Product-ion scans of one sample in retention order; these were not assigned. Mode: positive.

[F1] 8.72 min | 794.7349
LARGE, > 25 %: 567.440,539.981,539.478,411.852,256.263 | SMALL, ≤ 25 %: 776.620,759.576,741.515,741.479,667.607,667.117,568.423,565.435,539.378,538.986,522.508,479.294,475.375,421.365,421.355,420.854,413.269,412.354,411.354,410.854,410.845,403.879,399.259,385.217,312.188,310.172,276.258,267.754,257.267,226.074,158.013

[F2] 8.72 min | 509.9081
LARGE, > 25 %: 256.261 | SMALL, ≤ 25 %: 267.099,251.097,237.088,181.084,163.075,151.071,147.114,145.062,133.066,131.044,123.112,109.102,107.050

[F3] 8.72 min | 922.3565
LARGE, > 25 %: 872.490,667.099,568.439,539.982,539.478,278.246,256.261 | SMALL, ≤ 25 %: 872.527,760.429,649.498,621.284,567.484,567.445,567.407,540.002,538.985,429.088,411.852,411.354,410.874,295.109,163.082

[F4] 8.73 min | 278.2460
LARGE, > 25 %: 149.022,99.043 | SMALL, ≤ 25 %: 81.070,57.072

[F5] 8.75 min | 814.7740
LARGE, > 25 %: 304.261 | SMALL, ≤ 25 %: 607.317,607.277,607.241,559.515,547.264,547.235,533.473,532.231,491.228,473.229,461.260,461.232,460.238,460.212,445.205,433.190,305.268,304.226,278.245

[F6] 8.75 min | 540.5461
LARGE, > 25 %: 284.283,283.283,259.272,258.271,257.267,256.265 | SMALL, ≤ 25 %: 523.415,285.295,282.278,268.264,267.270,267.260,266.256,260.084,256.247,249.249,248.249,247.244,164.147,152.151,151.142,143.124,136.121,133.089,128.105,116.097,114.093,98.103,97.103,95.087,89.060,88.076,83.087,81.071,70.074,69.072

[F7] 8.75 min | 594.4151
LARGE, > 25 %: 282.282 | SMALL, ≤ 25 %: 594.420,397.392,295.284,294.282,283.286,265.248,258.269,257.269,256.264,256.254,247.255,247.241,239.108,191.177,187.009,186.025,163.154,147.082,137.134,135.119,133.065,125.133,125.099,121.100,111.113,111.081,109.102,107.086,97.102,97.066,95.085,85.103,83.088,81.070,69.073

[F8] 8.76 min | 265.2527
LARGE, > 25 %: 265.250,247.235,121.102,109.101,107.085,97.101,95.086,93.071,83.087,81.071,79.055,69.071,67.056,55.056 | SMALL, ≤ 25 %: 247.256,177.163,163.150,149.128,135.118,135.111,127.112,125.094,123.112,111.116,111.080,99.081,97.063,91.057,85.066,83.051,77.040,71.086,57.071,43.056,43.023,41.043

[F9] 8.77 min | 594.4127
LARGE, > 25 %: 282.280 | SMALL, ≤ 25 %: 576.458,397.400,313.266,265.253,247.245,225.098,219.095,171.083,163.072,156.138,149.135,142.125,135.117,121.105,109.105,105.071,97.102,97.065,95.084,83.088,57.073

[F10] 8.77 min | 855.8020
LARGE, > 25 %: 575.034,574.534,433.901 | SMALL, ≤ 25 %: 575.526,442.897,434.398,395.396,305.259,293.764,293.262

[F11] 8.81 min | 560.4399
LARGE, > 25 %: 279.159,251.188,205.090,149.024 | SMALL, ≤ 25 %: 525.416,279.185,223.097,195.123,145.117,133.083,101.097,89.059,87.045

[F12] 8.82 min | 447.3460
LARGE, > 25 %: 447.347 | SMALL, ≤ 25 %: 412.351,293.172,279.157,265.150,251.124,237.127,237.113,237.089,223.097,209.080,195.063,191.069,181.047,125.058,99.009,43.059

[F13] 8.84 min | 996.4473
LARGE, > 25 %: 979.672,575.036,574.535 | SMALL, ≤ 25 %: 979.763,979.739,979.702,962.654,961.674,715.495,714.434,670.450,619.493,572.690,492.390,443.398,442.899,434.406,434.388,434.171,433.904,433.889,336.208,293.267

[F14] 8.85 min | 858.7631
LARGE, > 25 %: 577.464,415.414,379.394 | SMALL, ≤ 25 %: 575.019,574.538,433.905,397.404,361.386,305.318,293.326,293.265,282.273,277.294,223.240,221.231,181.188,165.168,153.167,151.148,137.133,125.132,123.117,111.118,109.105,97.101,95.087,85.102,85.068,83.086

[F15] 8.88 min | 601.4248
LARGE, > 25 %: 320.234 | SMALL, ≤ 25 %: 583.473,583.409,583.374,521.336,491.350,300.209,245.143,225.169,223.143,221.155,209.131,203.140,187.149,181.124,171.118,165.094,149.138,145.101,137.095,123.081,95.085,89.062

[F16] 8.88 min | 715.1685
LARGE, > 25 %: 575.031,574.537,434.397,433.903,433.256,293.267 | SMALL, ≤ 25 %: 697.478,434.374,433.231,349.167,302.275,302.254,283.264,181.089,163.082,133.064

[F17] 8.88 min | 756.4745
LARGE, > 25 %: 756.481,282.277 | SMALL, ≤ 25 %: 475.391,475.354,475.317,457.407,457.360,457.203,439.313,351.156,349.139,325.140,313.294,282.252,269.118,267.104,265.253,265.238,247.245,247.230,235.172,223.090,177.091,167.149,163.080,149.131,133.065,121.104,121.067,119.049,109.097,107.052,105.074,97.101,97.067,95.086

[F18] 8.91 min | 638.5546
LARGE, > 25 %: 638.551,282.280,132.102 | SMALL, ≤ 25 %: 621.472,620.620,620.493,603.480,603.456,507.438,357.293,356.107,353.262,339.304,339.289,338.331,337.310,325.240,283.285,283.272,279.233,265.253,247.242,177.159,163.145,149.133,135.115,133.106,114.092,109.101,107.087,97.103,95.085,86.099,83.089,81.072,71.087

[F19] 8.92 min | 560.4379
LARGE, > 25 %: 542.475,279.158,205.083,149.022 | SMALL, ≤ 25 %: 542.512,524.462,507.430,465.398,465.378,465.361,465.337,284.228,282.279,279.093,278.235,270.281,265.250,264.271,251.215,251.187,223.100,195.126,177.110,149.131,133.085,131.067,121.105,109.107,107.068,89.060,81.069,73.029,60.044,57.073

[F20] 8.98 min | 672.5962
LARGE, > 25 %: 355.298 | SMALL, ≤ 25 %: 672.594,654.473,637.418,636.487,619.508,437.394,391.333,391.312,391.282,391.263,373.310,349.171,337.290,299.247,282.280,243.171,211.146,201.170,187.153,181.085,177.161,173.128,149.023,147.114,143.083,141.072,139.112,133.063,131.087,117.070,113.132,107.051,97.103,93.071,91.052

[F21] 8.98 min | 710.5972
LARGE, > 25 %: 429.343,411.385,411.326,401.358,393.311,384.325,282.283 | SMALL, ≤ 25 %: 692.590,675.528,675.453,665.594,657.519,521.474,439.335,429.391,429.368,429.276,428.330,411.365,411.346,393.378,393.336,383.322,309.259,287.185,251.185,219.180,201.158,199.152,147.116,125.132,111.121,105.069

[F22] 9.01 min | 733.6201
LARGE, > 25 %: 715.625,681.595,643.568,625.576,625.552,384.334,384.316,349.271 | SMALL, ≤ 25 %: 715.489,702.613,681.638,679.593,666.604,661.594,652.589,607.545,401.366,401.340,367.279,359.326,355.312,349.295,340.297,339.301,335.271,335.255,304.260,282.279,267.235,151.126,145.097,123.120,109.101,105.070,95.090,91.059

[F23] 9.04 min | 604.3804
LARGE, > 25 %: 604.378,569.447,569.376,475.220,263.161,207.100,177.127 | SMALL, ≤ 25 %: 531.304,509.364,475.246,411.318,397.221,335.314,335.124,327.289,318.273,163.082,163.070,121.065,111.117,87.044,81.073

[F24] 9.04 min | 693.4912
LARGE, > 25 %: 693.500,412.325,411.339 | SMALL, ≤ 25 %: 282.272,175.145,97.064,81.071

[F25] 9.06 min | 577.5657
LARGE, > 25 %: 397.344,282.279 | SMALL, ≤ 25 %: 542.427,515.408,415.374,415.351,398.349,308.296,296.289,291.268,279.270,273.250,270.278,265.256,261.259,247.246,239.171,205.196,184.165,179.190,163.146,153.129,149.135,142.126,137.134,135.119,123.117,114.091,111.117,109.102,107.088,97.103,95.087,83.087,81.071,69.072

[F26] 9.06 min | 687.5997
LARGE, > 25 %: 651.577,387.342 | SMALL, ≤ 25 %: 687.609,671.331,670.634,669.616,669.603,669.579,651.643,651.536,549.263,402.349,401.371,401.346,397.351,397.341,388.346,386.340,385.343,384.337,384.319,370.309,370.283,353.282,270.278,205.075,190.126,145.101,119.050,117.068,111.049,105.070,81.035

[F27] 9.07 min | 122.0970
LARGE, > 25 %: 122.095,106.064,79.054,77.039 | SMALL, ≤ 25 %: 120.080,107.072,105.072,103.055,94.065,93.058,92.048,91.053,91.041,89.040,81.069,81.056,80.894,80.061,80.048,78.033,67.056,66.047,65.039,64.028,63.025,55.057,53.040,53.006,51.025,42.038,41.040,41.029

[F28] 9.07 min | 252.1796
LARGE, > 25 %: 89.062,73.029,45.037 | SMALL, ≤ 25 %: 207.168,196.064,151.102,151.092,133.089,101.096,101.063,57.074,55.060

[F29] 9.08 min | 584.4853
LARGE, > 25 %: 549.502,549.478,549.455,549.411,531.466,513.182,340.288,329.262,311.259,237.223,149.131,109.102,95.089 | SMALL, ≤ 25 %: 503.487,339.222,282.286,255.226,147.120,91.052

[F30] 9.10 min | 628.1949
LARGE, > 25 %: 371.101,355.069,341.018,281.052,266.999,223.064 | SMALL, ≤ 25 %: 610.471,593.142,519.133,445.120,429.086,423.375,356.099,355.033,341.045,326.966,324.986,297.081,265.017,209.012,207.033,149.045,147.063,73.049

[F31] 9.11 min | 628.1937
LARGE, > 25 %: 371.098,355.069,281.050,266.999,223.062 | SMALL, ≤ 25 %: 593.159,592.520,575.442,445.115,429.086,412.358,359.034,341.018,339.041,299.059,297.081,270.110,265.024,207.032,149.043,147.066,145.098,73.049

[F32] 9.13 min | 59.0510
LARGE, > 25 %: 43.020 | SMALL, ≤ 25 %: 59.052,53.004,44.028,42.017,42.012,41.042

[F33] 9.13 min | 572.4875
LARGE, > 25 %: 572.492,554.470,536.472 | SMALL, ≤ 25 %: 555.393,554.531,554.503,537.413,537.380,518.473,518.448,500.445,318.302,300.291,299.153,296.220,282.282,282.265,278.214,265.259,264.273,254.215,236.199,215.169,208.206,147.118,133.087,107.087,95.085,89.059,81.070,60.048

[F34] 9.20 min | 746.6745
LARGE, > 25 %: 701.615,683.608,665.595,401.353,384.326 | SMALL, ≤ 25 %: 746.667,739.596,739.566,702.628,666.633,666.589,663.498,367.307,355.297,131.086,105.070

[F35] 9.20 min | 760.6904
LARGE, > 25 %: 701.618,665.595,401.352,384.326 | SMALL, ≤ 25 %: 760.690,702.621,684.613,683.606,666.601,367.301,355.298,131.085

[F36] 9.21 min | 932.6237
LARGE, > 25 %: 932.629,129.092 | SMALL, ≤ 25 %: 915.652,915.624,915.592,914.514,897.692,897.642,897.605,897.576,879.660,879.595,787.527,787.495,769.508,752.539,659.442,648.647,641.436,641.426,641.399,531.345,513.344,495.329,403.263,385.266,367.244,275.180,257.174,239.162,232.160,219.175,147.097,111.080,83.087

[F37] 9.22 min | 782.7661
LARGE, > 25 %: 782.775,747.583,740.609,740.573,724.612,683.666,682.640,681.655,665.625,646.619,645.628,382.372,381.382,102.129 | SMALL, ≤ 25 %: 765.555,764.632,729.591,724.592,723.581,701.524,683.643,665.665,664.646,663.639,663.605,647.625,646.658,645.602,435.368,407.375,327.231,189.165

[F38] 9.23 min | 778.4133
LARGE, > 25 %: 778.405,729.423,711.394,699.392,699.365,563.274,285.167,119.088,80.051 | SMALL, ≤ 25 %: 743.526,403.193,129.055,86.096,69.042

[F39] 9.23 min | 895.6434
LARGE, > 25 %: 895.633,701.619,665.587,195.036 | SMALL, ≤ 25 %: 860.555,842.492,723.595,702.608,701.658,683.633,683.598,665.646,639.388,401.352,384.336,384.315,177.027,134.980,116.967

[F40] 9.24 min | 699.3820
LARGE, > 25 %: 681.587,663.575,647.645,401.349,384.329,383.392,382.386 | SMALL, ≤ 25 %: 699.392,682.490,681.639,681.544,681.518,665.584,664.515,646.503,586.414,417.355,400.313,399.343,399.331,382.313,381.406,381.378,367.291,366.359,365.371,364.357,355.290,347.277,145.102,122.098,119.087,117.070,109.100,101.116,100.115

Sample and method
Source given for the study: unidentified soil organisms
Acquired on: TripleTOF 5600
Method: positive mode, TripleTOF 5600
Material: soil
Project: Nitrogen deposition soil samples
Tags: untargeted soil metabolomics
Accession: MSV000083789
